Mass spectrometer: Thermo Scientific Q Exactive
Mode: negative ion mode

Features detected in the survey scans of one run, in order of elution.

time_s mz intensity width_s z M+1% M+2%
279 255.985 1.4e5 20 - - -
279 101.024 3.0e5 1 - - -
279 126.905 4.5e5 155 - - -
280 85.999 6.7e5 40 - - -
280 117.019 3.6e5 1 1 7 -
280 98.025 1.5e5 66 - - -
280 105.989 1.3e5 90 - - -
281 87.045 3.4e5 4 - - -
281 533.120 3.2e5 26 - - -
281 256.977 1.1e5 21 - - -
281 117.019 3.2e5 3 1 8 -
282 115.040 2.3e5 123 - - -
282 406.431 5.5e5 3 - - -
282 101.024 3.0e5 51 - - -
283 586.124 1.7e5 22 - - -
283 535.117 1.1e5 22 1 33 -
284 87.045 3.3e5 2 - - -
284 144.970 1.9e5 7 - - -
285 406.424 3.5e5 5 - - -
285 584.126 1.4e5 22 - - -
286 531.123 3.2e5 26 - - -
287 87.045 3.1e5 101 - - -
287 332.059 1.4e5 40 1 16 39
290 405.913 1.7e5 5 1 27 -
290 134.894 1.8e5 70 - - -
293 405.906 1.5e5 7 - - -
309 222.010 1.9e5 143 - - -
313 116.004 3.2e5 144 - - -
314 118.001 2.2e5 146 - - -
317 119.976 1.9e5 149 - - -
322 224.007 2.5e5 143 - - -
324 226.004 1.2e5 137 - - -
325 148.040 3.2e5 91 - - -
379 153.981 1.9e5 53 - - -
396 169.070 4.3e5 86 - - -
401 138.056 2.7e5 85 - - -
404 122.061 1.8e5 84 - - -
406 206.040 3.9e5 82 - - -
409 166.051 4.6e5 89 - - -
419 236.105 3.0e5 15 - - -
421 221.154 2.1e5 15 1 15 -
425 425.657 1.1e5 22 - - -
426 149.024 1.2e5 19 - - -
426 784.336 1.3e5 20 - - -
427 481.322 1.4e5 20 - - -
430 288.113 4.1e5 4 - - -
430 267.090 1.2e5 12 - - -
430 200.050 1.2e5 6 - - -
430 265.075 1.7e5 8 - - -
430 243.046 1.7e5 7 - - -
430 254.623 1.3e5 4 - - -
431 286.604 3.6e5 4 2 30 -
431 341.170 3.3e5 4 2 51 -
431 83.025 2.8e5 11 - - -
431 241.030 2.4e5 7 - - -
431 335.152 2.0e5 3 - - -
431 294.601 1.5e5 4 2 48 -
431 201.055 1.2e5 13 - - -
431 381.058 1.1e5 3 - - -
431 210.983 1.1e5 15 - - -
431 189.004 3.1e5 3 - - -
431 297.118 2.9e5 5 - - -
431 348.177 2.6e5 4 2 51 -
431 356.175 1.5e5 4 - - -
431 407.170 1.2e5 5 - - -
431 327.959 1.1e5 3 - - -
431 183.060 1.1e5 56 - - -
431 122.976 5.9e5 6 - - -
431 328.162 5.0e5 3 2 41 -
431 336.159 4.0e5 4 - - -
431 626.346 3.8e5 3 1 32 28
431 526.294 3.5e5 4 1 34 56
431 142.998 3.2e5 12 - - -
431 580.361 3.0e5 2 1 32 -
431 343.149 2.6e5 2 2 35 -
431 314.081 2.2e5 3 2 39 -
431 327.154 1.5e5 3 - - -
431 226.012 1.5e5 7 - - -
431 509.343 1.5e5 3 - - -
431 339.145 1.4e5 3 - - -
431 923.504 1.3e5 4 - - -
431 252.054 1.2e5 3 - - -
432 221.034 9.6e5 48 - - -
432 476.278 8.1e5 4 1 31 -
432 478.294 5.4e5 3 1 25 -
432 528.308 4.5e5 4 1 35 -
432 117.019 4.2e5 4 - - -
432 604.318 4.2e5 4 1 47 -
432 576.286 3.0e5 4 1 35 -
432 488.247 3.0e5 3 1 34 -
432 329.170 2.7e5 4 2 50 -
432 504.309 2.7e5 3 - - -
432 461.249 2.7e5 4 2 41 -
432 697.356 2.3e5 3 1 50 -
432 460.216 2.1e5 3 - - -
432 467.155 1.9e5 3 - - -
432 446.201 1.7e5 2 - - -
432 462.232 1.7e5 3 - - -
432 490.264 1.6e5 3 - - -
432 171.056 1.5e5 2 - - -
432 448.216 1.5e5 3 - - -
432 513.911 1.5e5 3 - - -
432 357.207 1.5e5 3 - - -
432 620.335 1.5e5 3 - - -
432 99.009 1.4e5 15 - - -
432 412.217 1.4e5 3 - - -
432 327.181 1.3e5 4 - - -
432 206.082 1.3e5 5 - - -
432 333.192 1.2e5 3 - - -
432 198.034 1.2e5 5 - - -
432 552.285 1.1e5 2 - - -
432 296.617 8.4e5 6 - - -
432 544.317 5.5e5 4 1 25 33
432 643.288 3.9e5 4 1 38 -
432 317.160 3.6e5 4 - - -
432 208.986 3.6e5 6 - - -
432 406.167 3.5e5 5 - - -
432 435.251 3.2e5 4 - - -
432 457.236 3.1e5 4 1 27 -
432 218.034 2.7e5 42 - - -
432 242.176 2.6e5 3 - - -
432 319.176 2.5e5 6 - - -
432 645.303 2.2e5 3 - - -
432 161.009 2.1e5 3 - - -
432 498.262 2.0e5 5 - - -
432 597.304 2.0e5 4 - - -
432 134.894 1.7e5 8 - - -
432 436.245 1.5e5 3 - - -
432 481.236 1.5e5 4 - - -
432 140.986 1.4e5 7 - - -
432 144.045 1.3e5 5 - - -
432 466.293 1.1e5 4 - - -
432 524.298 8.4e5 4 1 27 -
432 568.267 7.5e5 4 1 27 -
432 433.236 5.0e5 4 1 25 -
432 410.200 4.6e5 3 1 28 -
432 544.267 4.6e5 4 1 27 -
432 508.340 4.3e5 4 - - -
432 409.236 2.5e5 5 1 28 -
432 496.268 2.3e5 4 - - -
432 365.246 2.1e5 2 - - -
432 336.661 1.7e5 4 - - -
432 514.663 1.6e5 3 - - -
432 464.247 1.5e5 3 - - -
432 529.911 1.4e5 4 - - -
432 398.104 1.4e5 5 - - -
432 606.311 1.9e5 4 - - -
432 271.041 1.2e5 6 - - -
433 226.996 4.1e5 14 - - -
433 305.160 4.1e5 6 1 20 -
433 208.934 2.3e5 12 - - -
433 260.104 2.0e5 5 - - -
433 258.055 1.1e5 4 - - -
433 228.993 1.8e5 9 - - -
434 595.288 3.7e5 6 1 29 -
434 224.165 1.5e5 10 - - -
434 622.997 1.6e5 2 - - -
435 597.494 1.7e5 39 - - -
435 571.288 1.6e5 5 - - -
436 623.996 2.7e5 17 - - -
437 70.926 1.1e5 8 - - -
438 624.994 1.2e5 17 - - -
438 100.004 2.4e5 14 - - -
440 330.919 1.2e5 23 - - -
440 160.842 2.3e5 7 - - -
440 162.839 2.2e5 6 - - -
440 142.918 1.1e5 15 - - -
441 231.077 2.7e5 7 - - -
443 530.279 2.6e5 7 - - -
444 140.923 1.2e5 6 - - -
445 643.660 1.3e5 3 - - -
445 784.003 1.3e5 4 - - -
446 143.027 1.2e5 6 - - -
446 70.965 1.2e5 6 - - -
446 872.008 1.6e5 28 - - -
446 625.993 1.3e5 18 - - -
447 927.008 1.1e5 17 - - -
448 178.051 3.6e5 8 - - -
448 142.918 1.2e5 5 - - -
449 659.996 2.6e5 3 - - -
449 642.994 1.8e5 12 - - -
449 945.009 1.3e5 3 2 62 -
449 234.048 1.2e5 24 - - -
449 249.977 1.2e5 43 - - -
450 872.674 1.6e5 31 - - -
450 172.098 1.4e5 9 - - -
450 678.996 1.4e5 10 - - -
450 291.075 1.3e5 22 - - -
450 140.922 1.3e5 5 - - -
450 478.660 1.2e5 30 - - -
451 694.001 5.9e5 41 - - -
451 335.171 1.3e5 7 - - -
451 498.262 3.8e5 6 1 29 -
451 462.286 1.2e5 6 - - -
451 158.082 1.6e5 52 - - -
453 123.048 1.3e5 52 - - -
453 498.657 1.1e5 14 - - -
453 500.260 1.2e5 6 - - -
453 589.325 1.2e5 25 - - -
454 568.995 1.6e5 29 - - -
